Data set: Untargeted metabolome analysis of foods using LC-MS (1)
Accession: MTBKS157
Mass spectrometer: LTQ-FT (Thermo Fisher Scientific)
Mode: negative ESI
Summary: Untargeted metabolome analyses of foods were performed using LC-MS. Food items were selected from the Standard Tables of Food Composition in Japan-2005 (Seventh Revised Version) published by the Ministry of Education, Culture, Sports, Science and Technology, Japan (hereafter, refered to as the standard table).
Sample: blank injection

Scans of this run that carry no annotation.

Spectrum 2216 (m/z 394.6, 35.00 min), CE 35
vs, >60%:
348.9 351.0
s, 25-60%:
376.3
m, 5-25%:
353.0 376.9 362.9 348.1 379.1 332.2 377.6 385.6
w, <5%:
299.2 357.7

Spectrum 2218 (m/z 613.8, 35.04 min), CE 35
vs, >60%:
583.2 567.8
s, 25-60%:
568.8 595.7 590.3 564.5 555.7 468.0 569.4
m, 5-25%:
605.5 527.7 497.9 580.3 520.9

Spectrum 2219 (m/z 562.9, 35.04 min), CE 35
vs, >60%:
508.1 517.0
s, 25-60%:
499.2 330.1 305.1 416.8 545.1
m, 5-25%:
519.1 518.0 534.8 548.8 553.8 539.4 521.0 489.7 473.6 474.9 287.2 528.4

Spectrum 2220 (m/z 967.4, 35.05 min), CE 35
vs, >60%:
895.3
s, 25-60%:
805.8 920.8
m, 5-25%:
322.1 807.8 895.9

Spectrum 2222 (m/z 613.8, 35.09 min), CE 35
vs, >60%:
569.8 545.6
s, 25-60%:
576.8 568.4 604.8 519.7 590.1
m, 5-25%:
593.9 507.2

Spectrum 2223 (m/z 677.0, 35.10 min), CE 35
vs, >60%:
658.8 647.8 630.7 603.0
s, 25-60%:
652.3 653.2 608.6 667.7
m, 5-25%:
540.8 625.4 614.7 654.4 617.9 662.7

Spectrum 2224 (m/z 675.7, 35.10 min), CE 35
vs, >60%:
531.1 629.7 602.4 657.5
s, 25-60%:
513.4 631.7 559.8 652.9
m, 5-25%:
579.7 639.1 520.0 585.3

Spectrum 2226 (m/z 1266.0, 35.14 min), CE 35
vs, >60%:
1105.9
m, 5-25%:
1105.2 1006.0

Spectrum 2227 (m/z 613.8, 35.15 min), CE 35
vs, >60%:
570.2
s, 25-60%:
604.5 568.0
m, 5-25%:
568.9 567.0 613.6 599.8 531.4 479.8 588.3
w, <5%:
501.1 571.9

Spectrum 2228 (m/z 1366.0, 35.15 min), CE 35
vs, >60%:
1105.8

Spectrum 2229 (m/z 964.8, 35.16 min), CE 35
vs, >60%:
946.1
m, 5-25%:
938.2 446.1

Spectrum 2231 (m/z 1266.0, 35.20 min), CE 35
vs, >60%:
1106.1
s, 25-60%:
1236.7
m, 5-25%:
906.2 1266.1
w, <5%:
1250.4

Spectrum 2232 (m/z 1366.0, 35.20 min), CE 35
vs, >60%:
1347.4 923.3

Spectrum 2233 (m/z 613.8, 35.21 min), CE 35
vs, >60%:
595.8 579.9
s, 25-60%:
569.7 567.8
m, 5-25%:
478.1 530.9 449.9 596.7 606.0 592.8 566.8
w, <5%:
527.4

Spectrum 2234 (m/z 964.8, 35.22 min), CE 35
vs, >60%:
911.0 946.5 954.4

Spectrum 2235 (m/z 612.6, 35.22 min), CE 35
vs, >60%:
584.8 566.9 594.2 566.2 590.4
s, 25-60%:
582.7 554.0 580.1 596.3 592.9 594.9
m, 5-25%:
466.2 357.1 569.2 498.0 598.8 516.5 545.0 543.9 523.0 586.0

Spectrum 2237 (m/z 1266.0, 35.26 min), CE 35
vs, >60%:
1106.0
m, 5-25%:
906.0 1006.1

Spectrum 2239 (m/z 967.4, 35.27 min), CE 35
vs, >60%:
919.5 940.7 807.2 879.9
s, 25-60%:
945.5 935.5
m, 5-25%:
943.1 931.7 921.6

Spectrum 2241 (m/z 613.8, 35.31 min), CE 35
vs, >60%:
595.3 596.0
s, 25-60%:
570.1 529.2 598.8 522.6
m, 5-25%:
526.8 558.4 604.7 568.3 550.7 555.5 508.9 524.0

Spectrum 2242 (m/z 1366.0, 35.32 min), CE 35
vs, >60%:
1211.0

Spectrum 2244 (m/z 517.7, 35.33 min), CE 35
vs, >60%:
470.8 472.0 243.0
s, 25-60%:
509.0 473.6 499.6
m, 5-25%:
416.4 382.0 187.8 455.2

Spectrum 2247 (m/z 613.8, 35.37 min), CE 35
vs, >60%:
581.5 578.0
s, 25-60%:
604.7 569.8 465.0 541.8 567.2 525.7 568.1
m, 5-25%:
594.7 596.2 553.6 591.0 476.7 586.4 505.8 599.4 510.3 570.8

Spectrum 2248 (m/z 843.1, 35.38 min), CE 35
vs, >60%:
781.5 821.7 826.4 796.8 780.1 754.9
s, 25-60%:
810.4 799.8 816.2

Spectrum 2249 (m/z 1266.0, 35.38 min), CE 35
vs, >60%:
1106.0 1107.0

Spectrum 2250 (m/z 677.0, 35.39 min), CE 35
vs, >60%:
630.7
s, 25-60%:
632.7 659.2 622.2 654.5 602.9 612.9 667.9 565.3
m, 5-25%:
560.8 606.6 615.9 531.9 608.9 493.4 530.9

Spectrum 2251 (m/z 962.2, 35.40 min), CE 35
vs, >60%:
939.6
s, 25-60%:
905.6 844.6 943.6
m, 5-25%:
953.7

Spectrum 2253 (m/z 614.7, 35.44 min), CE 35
vs, >60%:
606.0 569.0 596.7
s, 25-60%:
552.8 428.5 614.8 590.6
m, 5-25%:
496.4 186.0 570.7 595.8 594.4 469.1 569.7 470.8

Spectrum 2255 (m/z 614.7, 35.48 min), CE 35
vs, >60%:
595.6 605.5
s, 25-60%:
590.9 505.2
m, 5-25%:
569.1 569.9 578.8 561.6 597.0 606.8 384.2 528.1 497.3 498.9

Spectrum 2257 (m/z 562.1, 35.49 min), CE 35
vs, >60%:
515.8 530.0
s, 25-60%:
532.0
m, 5-25%:
474.1 545.6 490.3 500.1 543.7

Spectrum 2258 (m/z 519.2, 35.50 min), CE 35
vs, >60%:
477.0 501.1 474.8
s, 25-60%:
510.0 437.0 473.0 396.9 502.2 475.4
m, 5-25%:
500.0 443.3 473.9

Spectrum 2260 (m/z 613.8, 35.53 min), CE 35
vs, >60%:
569.6
s, 25-60%:
568.0 595.7 498.8 590.5 544.9 178.0
m, 5-25%:
540.0 591.3 596.9 451.8 570.8 473.8

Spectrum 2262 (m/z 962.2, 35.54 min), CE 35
vs, >60%:
915.6
s, 25-60%:
848.7 825.7

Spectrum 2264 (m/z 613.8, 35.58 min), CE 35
vs, >60%:
604.8 586.9
s, 25-60%:
554.4 578.1 605.9 595.8 613.9 523.6
m, 5-25%:
468.5 564.8 311.9 567.8 584.7 539.1 433.4 600.1

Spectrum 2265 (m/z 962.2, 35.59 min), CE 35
vs, >60%:
944.1
s, 25-60%:
918.6 953.2
m, 5-25%:
872.8 943.0 890.4 904.9 725.6 916.5

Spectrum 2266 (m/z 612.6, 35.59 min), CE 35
vs, >60%:
603.8 595.0 580.6
s, 25-60%:
590.9 566.8 548.1 554.0
m, 5-25%:
542.3 354.7 557.2 481.1 612.7 502.3 595.7

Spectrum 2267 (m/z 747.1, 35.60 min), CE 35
vs, >60%:
682.5
s, 25-60%:
728.7 738.7 729.4 700.7 718.4
m, 5-25%:
719.9 716.4 714.9

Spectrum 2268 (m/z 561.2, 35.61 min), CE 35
vs, >60%:
514.7 516.8 524.9
s, 25-60%:
472.8 538.5 492.9 542.5 515.8 426.0
m, 5-25%:
426.7 519.0 455.3 476.9 540.8 543.9 497.6 468.9

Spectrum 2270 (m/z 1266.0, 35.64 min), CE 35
vs, >60%:
1106.1
m, 5-25%:
1219.6 1005.9
w, <5%:
432.4

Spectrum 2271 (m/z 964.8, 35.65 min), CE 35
vs, >60%:
946.6 726.6
s, 25-60%:
872.7 896.2
m, 5-25%:
941.9

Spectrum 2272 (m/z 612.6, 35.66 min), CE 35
vs, >60%:
566.6 576.7
s, 25-60%:
603.2 577.4 568.9 536.7 604.2
m, 5-25%:
581.7 613.0 465.2 573.2 584.1 544.8 591.2
w, <5%:
594.6 512.7 524.4

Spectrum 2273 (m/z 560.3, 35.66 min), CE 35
vs, >60%:
513.4
s, 25-60%:
524.1 514.1 542.9 556.8 541.7
m, 5-25%:
455.0 470.1 528.9 551.7 536.9 266.9 472.8 450.2 550.8

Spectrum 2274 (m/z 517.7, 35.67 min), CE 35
vs, >60%:
467.0 449.3 454.9 495.3 472.0 499.1 508.4
s, 25-60%:
488.1 500.0 443.9 218.1 261.1
m, 5-25%:
501.1 489.6

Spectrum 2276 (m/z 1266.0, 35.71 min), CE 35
vs, >60%:
1106.1

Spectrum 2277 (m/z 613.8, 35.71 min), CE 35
vs, >60%:
567.6
s, 25-60%:
567.0 591.2 604.9 555.9 560.4 571.0
m, 5-25%:
594.8 541.9 568.4 596.2 265.1 524.9

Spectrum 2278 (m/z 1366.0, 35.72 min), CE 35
vs, >60%:
744.2

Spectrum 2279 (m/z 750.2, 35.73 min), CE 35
vs, >60%:
731.9
s, 25-60%:
721.7 685.5 704.7 659.8
m, 5-25%:
703.6 750.2 732.5 349.9 718.9 718.0

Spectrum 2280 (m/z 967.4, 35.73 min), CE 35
vs, >60%:
807.1
s, 25-60%:
944.5
m, 5-25%:
867.8 958.8 806.3

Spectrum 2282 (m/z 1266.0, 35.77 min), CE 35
vs, >60%:
1105.9
m, 5-25%:
1106.5 1006.1
w, <5%:
1051.4 820.9

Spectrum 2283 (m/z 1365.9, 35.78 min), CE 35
vs, >60%:
1358.4
s, 25-60%:
1345.9 1192.0

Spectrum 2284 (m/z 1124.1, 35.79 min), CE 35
vs, >60%:
1062.5

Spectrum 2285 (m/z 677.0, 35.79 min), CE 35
vs, >60%:
668.6
s, 25-60%:
614.9 490.2 648.7 667.2 616.2 630.7
m, 5-25%:
653.6 519.0 654.5 446.8 609.7 545.0
